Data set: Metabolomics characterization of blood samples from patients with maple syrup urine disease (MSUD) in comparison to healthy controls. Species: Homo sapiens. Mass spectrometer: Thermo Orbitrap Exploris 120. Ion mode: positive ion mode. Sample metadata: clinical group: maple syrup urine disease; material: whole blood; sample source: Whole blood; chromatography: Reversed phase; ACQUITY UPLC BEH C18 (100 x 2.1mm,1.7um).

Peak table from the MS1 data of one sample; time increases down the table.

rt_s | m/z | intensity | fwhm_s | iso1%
100 | 488.2059 | 4.0e5 | 3 | -
100 | 568.2883 | 3.8e5 | 4 | -
100 | 267.1199 | 3.5e5 | 3 | -
100 | 82.5371 | 3.2e5 | 4 | -
100 | 363.2378 | 3.2e5 | 2 | -
100 | 801.8707 | 3.0e5 | 3 | -
100 | 562.2427 | 2.8e5 | 4 | -
100 | 204.1053 | 1.6e6 | 3 | -
100 | 504.2011 | 7.3e5 | 3 | -
100 | 840.5780 | 7.0e5 | 3 | -
100 | 840.3624 | 6.9e5 | 2 | -
100 | 460.2111 | 6.4e5 | 3 | -
100 | 290.1598 | 5.6e5 | 3 | -
100 | 484.2113 | 5.6e5 | 3 | -
100 | 905.2365 | 5.2e5 | 3 | -
100 | 111.5194 | 4.3e5 | 11 | -
100 | 546.2479 | 4.1e5 | 3 | -
100 | 341.1576 | 2.7e5 | 5 | -
100 | 244.1908 | 1.5e6 | 3 | -
100 | 220.0968 | 1.3e6 | 2 | -
100 | 288.2169 | 1.1e6 | 2 | -
100 | 211.1441 | 1.1e6 | 3 | -
100 | 310.2013 | 8.4e5 | 3 | -
100 | 183.1016 | 7.4e5 | 5 | -
100 | 500.2063 | 6.2e5 | 4 | -
100 | 203.0855 | 6.1e5 | 3 | -
100 | 315.0798 | 6.0e5 | 5 | -
100 | 319.1287 | 5.1e5 | 3 | -
100 | 274.2012 | 5.0e5 | 3 | -
100 | 227.1278 | 4.7e5 | 9 | -
100 | 385.2197 | 4.5e5 | 3 | -
100 | 123.0555 | 4.3e5 | 9 | -
100 | 404.2360 | 3.6e5 | 16 | -
100 | 171.1010 | 3.0e5 | 7 | -
100 | 174.1124 | 2.9e5 | 2 | -
100 | 94.0452 | 2.9e5 | 4 | -
100 | 658.3010 | 2.9e5 | 3 | -
100 | 124.0758 | 2.8e5 | 2 | -
100 | 204.1230 | 2.5e5 | 2 | -
100 | 169.0859 | 7.8e5 | 5 | -
100 | 367.2380 | 4.8e5 | 3 | -
100 | 312.2169 | 3.4e5 | 2 | -
100 | 506.2528 | 3.1e5 | 1 | -
101 | 474.6758 | 1.3e6 | 4 | 61
101 | 472.2109 | 6.9e5 | 3 | -
101 | 129.0548 | 6.0e5 | 3 | -
101 | 560.2639 | 4.8e5 | 4 | -
101 | 401.1889 | 3.4e5 | 3 | -
101 | 932.7645 | 2.4e5 | 4 | -
101 | 135.0806 | 1.5e6 | 3 | -
101 | 619.2728 | 5.7e5 | 2 | -
101 | 316.1755 | 5.3e5 | 5 | -
101 | 281.1386 | 4.5e5 | 8 | -
101 | 391.1500 | 4.4e5 | 3 | -
101 | 147.0652 | 4.3e5 | 2 | -
101 | 932.9400 | 4.1e5 | 2 | -
101 | 315.1433 | 3.1e5 | 3 | -
101 | 119.0857 | 2.6e5 | 4 | -
101 | 367.1732 | 2.2e5 | 7 | -
101 | 462.2267 | 1.2e6 | 3 | 29
101 | 486.2261 | 7.5e5 | 3 | -
101 | 293.1608 | 6.7e5 | 4 | -
101 | 558.2480 | 5.8e5 | 4 | -
101 | 251.1853 | 5.4e5 | 3 | -
101 | 243.1228 | 3.8e5 | 5 | -
101 | 572.2638 | 3.6e5 | 5 | -
101 | 273.1670 | 3.2e5 | 3 | -
101 | 339.1413 | 2.8e5 | 4 | -
101 | 336.2016 | 2.4e5 | 4 | -
101 | 313.1637 | 2.4e5 | 8 | -
101 | 207.1016 | 2.1e5 | 7 | -
101 | 355.1742 | 2.0e5 | 7 | -
101 | 552.2935 | 4.0e5 | 5 | -
101 | 425.2147 | 3.6e5 | 9 | -
101 | 618.3058 | 3.1e5 | 3 | -
101 | 353.1574 | 2.5e5 | 7 | -
102 | 301.1183 | 9.4e5 | 3 | 20
102 | 516.2373 | 4.5e5 | 3 | -
102 | 344.2068 | 4.4e5 | 8 | -
102 | 329.1594 | 3.8e5 | 9 | -
102 | 323.1464 | 3.6e5 | 6 | -
102 | 278.1750 | 3.4e5 | 3 | -
102 | 265.1044 | 2.5e5 | 2 | -
102 | 311.1480 | 2.3e5 | 7 | -
102 | 217.1799 | 2.3e5 | 3 | -
102 | 221.1173 | 2.0e5 | 5 | -
102 | 411.1998 | 1.5e5 | 4 | -
102 | 403.2326 | 1.6e6 | 16 | -
102 | 456.3321 | 5.5e5 | 3 | -
102 | 260.1492 | 4.7e5 | 4 | -
102 | 269.1386 | 4.1e5 | 7 | -
102 | 542.2532 | 3.6e5 | 3 | -
102 | 182.0811 | 3.5e5 | 3 | -
102 | 209.1172 | 3.5e5 | 8 | -
102 | 343.2115 | 3.4e5 | 13 | -
102 | 127.1119 | 3.1e5 | 5 | -
102 | 530.2527 | 2.4e5 | 4 | -
102 | 325.1636 | 2.4e5 | 8 | -
102 | 155.1067 | 2.4e5 | 12 | -
102 | 548.2622 | 2.2e5 | 4 | -
